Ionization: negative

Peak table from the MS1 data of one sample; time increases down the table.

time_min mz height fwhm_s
1.78 161.045 6.1e0 5
1.79 103.920 1.1e1 4
1.79 112.040 5.1e0 5
1.80 1045.308 4.1e1 4
1.80 102.057 2.0e1 6
1.80 146.043 7.1e0 3
1.81 598.092 5.9e1 3
1.81 387.992 1.2e1 4
1.81 162.898 1.0e1 4
1.81 129.039 7.1e0 3
1.82 128.039 5.8e1 5
1.82 144.070 2.3e1 4
1.82 162.987 7.1e0 6
1.83 100.079 9.1e0 5
1.84 152.900 1.7e1 13
1.84 103.925 9.1e0 5
1.84 172.065 2.7e1 5
1.84 121.000 1.5e1 6
1.85 935.294 2.8e1 3
1.85 333.959 9.1e0 3
1.85 682.117 5.1e0 6
1.86 331.952 1.1e1 4
1.86 532.976 4.1e0 4
1.87 861.204 2.2e1 3
1.87 428.144 2.1e1 5
1.88 137.009 3.7e1 2
1.88 352.011 3.6e1 5
1.88 422.098 9.1e0 7
1.88 800.000 8.1e0 4
1.89 180.070 5.6e1 4
1.89 306.083 5.1e1 2
1.89 399.152 2.8e1 3
1.89 358.995 2.6e1 3
1.89 668.087 1.7e1 3
1.89 710.114 1.6e1 4
1.89 480.058 1.4e1 4
1.89 163.038 1.1e1 3
1.89 259.014 7.1e0 4
1.89 104.930 4.1e0 5
1.89 763.022 1.5e1 3
